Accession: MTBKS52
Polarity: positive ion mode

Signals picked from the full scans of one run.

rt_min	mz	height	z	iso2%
1.59	360.133	1.2e1	-	-
1.59	152.063	1.1e1	-	-
1.60	159.958	8.1e0	-	-
1.61	170.080	2.5e1	-	-
1.61	277.032	1.4e1	-	-
1.61	104.104	1.0e1	-	-
1.62	514.122	1.9e1	-	-
1.63	139.007	1.5e1	-	-
1.63	145.936	1.4e1	-	-
1.64	643.149	2.3e1	-	-
1.64	323.069	1.5e1	-	-
1.65	128.948	3.4e1	1	-
1.67	113.965	2.4e1	-	-
1.67	145.927	1.5e1	-	-
1.67	147.036	1.3e1	-	-
1.68	124.046	3.6e1	-	-
1.68	121.061	2.6e1	-	-
1.68	182.075	2.4e1	-	-
1.69	129.019	8.6e0	-	-
1.70	643.166	3.4e1	-	-
1.72	143.953	1.8e1	-	-
1.72	143.029	8.1e0	-	-
1.73	139.010	1.1e1	-	-
1.74	514.117	2.0e1	-	-
1.74	145.924	1.8e1	-	-
1.76	141.955	5.9e1	1	-
1.80	348.060	1.3e1	-	-
1.80	313.561	1.1e1	-	-
1.81	643.151	4.3e1	-	-
1.81	114.974	1.1e1	-	-
1.82	330.060	4.5e1	-	-
1.84	115.039	1.0e1	-	-
1.84	158.958	6.0e1	-	-
1.84	128.950	3.1e1	-	-
1.84	130.968	2.9e1	-	-
1.84	169.005	1.0e1	-	-
1.86	230.158	1.3e1	-	-
1.87	409.082	3.0e1	-	-
1.87	205.031	2.1e1	-	-
1.87	205.116	8.1e0	-	-
1.88	409.073	4.1e1	-	-
1.88	119.047	3.7e1	-	-
1.88	486.106	2.2e1	-	-
1.88	171.998	8.1e0	-	-
1.89	130.047	6.3e1	-	-
1.89	298.562	6.1e1	-	-
1.89	189.950	3.0e1	-	-
1.89	269.558	2.2e1	-	-
1.89	259.032	2.1e1	-	-
1.89	241.152	4.3e1	-	-
1.89	113.961	4.1e1	-	-
1.89	219.129	2.6e1	-	-
1.92	170.041	6.0e1	-	-
1.93	142.047	3.0e1	-	-
1.95	141.011	9.1e0	-	-
1.96	186.952	1.9e1	-	-
1.98	158.955	5.9e1	1	-
1.99	128.949	3.7e1	-	-
2.00	219.130	2.8e1	-	-
2.00	112.954	1.0e1	-	-
2.00	241.148	4.1e1	-	-
2.00	115.039	9.1e0	-	-
2.04	116.067	2.5e1	-	-
2.05	133.102	5.4e1	-	-
2.06	143.956	1.2e1	-	-
2.06	112.949	8.2e0	-	-
2.09	114.963	1.5e1	-	-
2.11	385.987	1.8e1	-	-
2.12	334.156	6.4e1	-	-
2.12	346.108	5.5e1	-	-
2.12	171.029	2.9e1	-	-
2.13	386.995	1.3e1	-	-
2.13	201.123	8.1e0	-	-
2.14	113.960	4.4e1	-	-
2.14	171.025	2.7e1	-	-
2.16	322.079	8.1e0	-	-
2.19	114.974	1.0e1	-	-
2.20	114.969	1.2e1	-	-
2.20	568.128	1.2e1	-	-
2.21	130.964	4.4e1	-	-
2.21	117.929	9.1e0	-	-
2.22	111.976	1.1e1	-	-
2.23	113.960	4.0e1	-	-
2.24	141.956	4.7e1	-	-
2.24	130.962	4.2e1	-	-
2.26	113.963	4.7e1	-	-
2.27	160.074	3.3e1	-	-
2.27	186.952	2.6e1	-	-
2.27	151.087	1.2e1	-	-
2.27	358.195	1.1e1	-	-
2.29	111.018	1.7e1	-	-
2.30	139.025	8.1e0	-	-
2.31	109.030	8.6e0	-	-
2.33	114.968	1.4e1	-	-
2.34	128.948	4.1e1	-	-
2.34	115.967	1.1e1	-	-
2.35	100.507	8.1e0	-	-
2.41	169.968	1.0e1	-	-
2.41	102.013	8.1e0	-	-
2.42	113.962	4.9e1	-	-
2.42	121.085	1.8e1	-	-
2.43	157.998	1.5e1	-	-
2.44	141.955	4.6e1	-	-
2.44	187.057	2.9e1	-	-
2.46	117.932	8.1e0	-	-
2.47	128.949	5.0e1	-	-
2.47	111.018	1.6e1	-	-
2.49	143.960	9.1e0	-	-
2.49	115.963	9.1e0	-	-
2.52	247.951	2.7e1	-	-
2.54	114.971	1.2e1	-	-
2.55	131.046	4.8e1	-	-
2.55	322.204	1.7e1	-	-
2.57	188.034	2.5e1	-	-
2.58	137.063	1.6e1	-	-
2.61	128.946	3.7e1	-	-
2.62	206.047	1.1e1	-	-
2.62	111.978	9.1e0	-	-
2.65	404.141	4.4e1	-	-
2.66	249.118	1.9e1	-	-
2.67	141.954	3.8e1	-	-
2.68	130.967	5.4e1	-	-
2.68	128.950	4.4e1	-	-
2.70	157.995	1.4e1	-	-
2.71	111.017	2.1e1	-	-
2.71	158.071	8.1e0	-	-
2.71	404.143	6.5e1	-	-
2.72	308.078	5.6e1	-	-
2.72	115.960	8.1e0	-	-
2.73	186.953	2.8e1	-	-
2.74	117.955	8.1e0	-	-
2.75	279.127	2.9e1	-	-
2.75	120.078	9.1e0	-	-
2.76	158.076	1.6e1	-	-
2.76	516.221	1.1e1	-	-
2.76	112.015	1.1e1	-	-
2.77	154.976	1.5e1	-	-
2.78	159.023	3.6e1	-	-
2.78	186.950	2.2e1	-	-
2.78	145.929	1.1e1	-	-
2.78	143.949	1.1e1	-	-
2.79	322.196	1.8e1	-	-
2.84	186.954	2.1e1	-	-
2.85	259.033	5.7e1	-	-
2.88	100.507	8.1e0	-	-
2.89	157.080	1.9e1	-	-
2.92	141.957	3.4e1	-	-
2.92	247.121	1.3e1	-	-
2.92	112.952	1.1e1	-	-
2.92	229.160	1.0e1	-	-
2.93	130.963	4.7e1	-	-
2.93	128.947	4.4e1	-	-
2.94	135.096	2.7e1	-	-
2.94	335.101	1.8e1	-	-
2.97	110.014	9.1e0	-	-
2.99	114.971	1.0e1	-	-
2.99	112.956	1.5e1	-	-
2.99	115.963	1.2e1	-	-
3.04	100.505	8.1e0	-	-
3.04	113.961	5.6e1	-	-
3.04	298.091	4.4e1	-	-
3.05	157.076	9.1e0	-	-
3.06	157.997	1.6e1	-	-
3.07	141.954	4.2e1	-	-
3.07	206.037	9.5e0	-	-
3.08	151.987	9.1e0	-	-
3.10	112.013	1.1e1	-	-
3.11	229.148	2.7e1	-	-
3.11	159.961	9.8e0	-	-
3.14	112.950	1.1e1	-	-
3.15	116.071	9.1e0	-	-
3.15	700.146	5.3e1	-	-
3.17	100.506	8.9e0	-	-
3.18	141.957	3.9e1	-	-
3.18	186.953	3.0e1	-	-
3.20	192.062	2.7e1	-	-
3.23	483.042	4.3e1	-	-
3.23	407.126	9.1e0	-	-
3.24	128.950	4.2e1	-	-
3.24	111.016	2.1e1	-	-
3.26	596.106	1.7e1	-	-
3.28	727.179	2.2e1	-	-
3.28	114.966	1.1e1	-	-
3.28	182.963	8.1e0	-	-
3.31	110.014	8.1e0	-	-
3.33	111.982	1.4e1	-	-
3.33	169.043	1.4e1	-	-
3.35	115.965	1.3e1	-	-
3.36	171.999	8.1e0	-	-
3.37	599.158	3.8e1	-	-
3.38	600.171	1.5e1	-	-
3.41	128.948	4.3e1	-	-
3.41	115.957	1.1e1	-	-
3.47	787.212	2.2e1	-	-
3.47	111.980	1.5e1	-	-
3.47	115.965	1.3e1	-	-
3.48	159.960	9.1e0	-	-
3.51	100.511	9.9e0	-	-
3.52	611.151	1.8e1	-	-
3.53	130.964	5.4e1	-	-
